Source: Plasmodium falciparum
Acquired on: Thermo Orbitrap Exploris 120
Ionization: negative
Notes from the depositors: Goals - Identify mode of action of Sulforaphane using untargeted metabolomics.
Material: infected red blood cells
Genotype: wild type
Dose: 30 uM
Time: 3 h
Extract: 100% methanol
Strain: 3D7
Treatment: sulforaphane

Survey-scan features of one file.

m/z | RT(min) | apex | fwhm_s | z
82.167 | 18.22 | 1.4e6 | 18 | -
983.720 | 18.22 | 1.1e6 | 20 | -
237.124 | 18.22 | 9.0e5 | 23 | 1
307.211 | 18.22 | 7.7e5 | 16 | 1
75.390 | 18.22 | 7.4e5 | 16 | -
771.568 | 18.23 | 1.2e6 | 25 | 1
205.160 | 18.25 | 1.5e6 | 26 | 1
400.253 | 18.25 | 7.4e5 | 16 | 1
130.931 | 18.26 | 2.4e6 | 8 | -
116.934 | 18.28 | 5.1e6 | 8 | -
203.869 | 18.32 | 5.7e6 | 20 | 1
294.800 | 18.32 | 1.6e6 | 16 | 1
292.802 | 18.32 | 1.2e6 | 17 | 1
207.865 | 18.32 | 9.9e5 | 21 | -
116.934 | 18.34 | 5.2e6 | 15 | 1
114.936 | 18.35 | 1.2e7 | 8 | -
130.931 | 18.35 | 3.0e6 | 16 | -
132.929 | 18.35 | 1.2e6 | 16 | -
214.833 | 18.38 | 2.4e6 | 27 | -
212.835 | 18.38 | 2.3e6 | 28 | -
216.830 | 18.38 | 7.6e5 | 27 | -
487.306 | 18.40 | 2.6e6 | 8 | 1
285.799 | 18.40 | 1.1e6 | 19 | -
283.801 | 18.41 | 8.2e5 | 19 | -
194.869 | 18.43 | 1.9e6 | 25 | -
196.867 | 18.43 | 1.7e6 | 25 | 1
123.902 | 18.43 | 1.1e6 | 5 | -
303.765 | 18.44 | 8.4e5 | 22 | -
294.765 | 18.46 | 1.0e6 | 16 | 1
820.571 | 18.49 | 9.9e5 | 55 | 1
203.834 | 18.50 | 8.2e5 | 22 | -
205.832 | 18.50 | 7.6e5 | 22 | -
182.989 | 18.52 | 1.1e6 | 27 | -
114.936 | 18.57 | 5.0e6 | 7 | -
166.054 | 18.57 | 1.6e6 | 106 | -
848.603 | 18.57 | 7.5e5 | 80 | 1
123.902 | 18.67 | 7.2e5 | 11 | -
182.989 | 18.72 | 1.2e6 | 11 | -
114.936 | 18.86 | 2.0e6 | 7 | -
182.989 | 18.90 | 1.2e6 | 18 | 1
553.282 | 19.04 | 7.9e5 | 14 | 1
551.285 | 19.07 | 2.6e6 | 14 | -
98.949 | 19.07 | 1.8e6 | 12 | -
182.989 | 19.15 | 1.2e6 | 7 | -
182.989 | 19.21 | 1.1e6 | 5 | -
91.022 | 19.44 | 1.1e6 | 9 | -
91.022 | 19.57 | 1.1e6 | 10 | -
166.054 | 19.63 | 1.4e6 | 7 | -
91.022 | 19.65 | 1.0e6 | 5 | -
91.022 | 19.74 | 9.9e5 | 13 | -
91.022 | 20.00 | 1.1e6 | 16 | 1
91.022 | 20.20 | 1.1e6 | 6 | -
91.022 | 20.44 | 1.2e6 | 17 | -
91.022 | 20.69 | 1.4e6 | 16 | -
